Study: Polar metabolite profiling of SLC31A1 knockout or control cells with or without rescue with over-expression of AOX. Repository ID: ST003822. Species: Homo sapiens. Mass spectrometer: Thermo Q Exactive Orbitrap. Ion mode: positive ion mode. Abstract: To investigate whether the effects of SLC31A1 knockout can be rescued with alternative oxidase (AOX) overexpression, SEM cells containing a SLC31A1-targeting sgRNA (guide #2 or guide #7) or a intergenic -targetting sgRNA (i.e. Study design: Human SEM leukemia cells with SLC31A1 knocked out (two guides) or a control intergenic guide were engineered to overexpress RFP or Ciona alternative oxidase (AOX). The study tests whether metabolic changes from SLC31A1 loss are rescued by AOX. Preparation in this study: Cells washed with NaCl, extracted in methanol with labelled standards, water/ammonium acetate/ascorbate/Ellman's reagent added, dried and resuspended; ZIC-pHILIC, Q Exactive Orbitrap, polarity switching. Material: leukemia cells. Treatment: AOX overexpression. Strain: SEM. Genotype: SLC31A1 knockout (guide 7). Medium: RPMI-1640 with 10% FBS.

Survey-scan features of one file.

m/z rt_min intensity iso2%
351.042 7.67 5.0e5 -
252.108 7.75 8.5e5 -
175.108 7.82 1.4e6 -
248.076 7.82 6.0e5 -
203.066 7.85 5.0e6 -
185.056 7.85 1.8e6 -
167.045 7.85 7.6e5 -
137.035 7.85 6.0e5 -
243.047 7.85 4.4e5 -
214.071 7.87 2.1e6 -
198.089 7.87 5.7e5 -
166.053 7.90 3.9e6 5
247.092 7.90 1.7e6 -
306.129 7.90 1.1e6 -
172.067 7.90 5.7e5 -
216.050 7.90 4.6e5 -
472.109 7.95 5.2e5 -
438.099 7.97 1.6e6 -
323.011 7.97 8.4e5 -
192.041 7.97 6.4e5 -
247.058 8.00 5.0e6 2
713.062 8.00 1.6e6 -
711.064 8.00 1.3e6 -
715.059 8.00 1.2e6 -
269.040 8.00 9.5e5 -
202.035 8.00 8.1e5 -
717.056 8.00 7.9e5 -
709.067 8.00 7.0e5 -
192.050 8.02 8.8e7 1
212.095 8.02 3.0e6 6
232.081 8.02 2.5e6 2
236.076 8.02 1.4e6 27
204.087 8.02 1.2e6 -
174.040 8.02 1.2e6 -
217.082 8.02 1.2e6 -
357.081 8.02 8.7e5 -
397.072 8.02 8.2e5 -
430.090 8.02 5.7e5 -
244.081 8.02 5.3e5 -
276.071 8.05 9.7e5 -
130.050 8.05 7.6e5 -
250.092 8.07 6.7e6 2
173.056 8.07 8.4e5 -
220.082 8.07 8.1e5 -
171.113 8.07 6.7e5 -
235.092 8.07 5.5e5 -
234.097 8.09 4.9e5 -
319.076 8.12 2.2e6 -
294.082 8.12 1.7e6 -
259.092 8.12 6.7e5 -
155.045 8.19 2.1e6 -
165.087 8.22 7.6e6 -
302.097 8.22 1.1e6 -
277.102 8.22 8.0e5 -
141.999 8.22 5.8e5 -
332.075 8.22 4.4e5 -
265.103 8.24 1.9e6 -
201.087 8.24 7.7e5 -
219.098 8.27 3.2e6 -
247.140 8.29 1.0e6 -
344.107 8.29 6.2e5 -
203.066 8.32 4.4e6 -
415.084 8.37 6.8e5 -
233.077 8.39 2.2e6 -
375.091 8.39 7.2e5 -
215.066 8.42 5.4e5 -
310.113 8.42 5.3e5 -
192.087 8.44 4.9e6 -
125.076 8.44 4.3e6 -
74.060 8.44 7.2e5 -
107.065 8.44 4.4e5 -
132.066 8.52 5.6e7 1
165.088 8.52 1.6e7 -
132.076 8.52 1.2e7 -
156.077 8.52 9.3e6 -
133.069 8.52 3.5e6 -
118.079 8.52 1.5e6 -
86.060 8.52 1.3e6 -
164.085 8.54 6.1e5 -
104.107 8.57 7.7e6 -
441.162 8.59 1.7e7 3
132.076 8.59 1.5e7 1
355.067 8.59 4.4e5 -
666.129 8.64 1.1e6 6
258.110 8.67 6.4e7 1
249.108 8.67 8.2e6 -
90.055 8.67 5.4e6 -
94.062 8.67 1.5e6 -
184.073 8.67 5.0e5 -
430.107 8.69 1.0e6 -
129.066 8.69 5.8e5 -
345.055 8.72 1.6e6 -
323.094 8.72 8.6e5 -
126.022 8.74 2.0e7 5
167.048 8.74 9.8e5 -
322.076 8.74 9.6e5 -
204.044 8.74 4.8e5 -
251.036 8.77 1.0e6 -
174.040 8.77 9.5e5 -
278.086 8.79 8.7e5 -
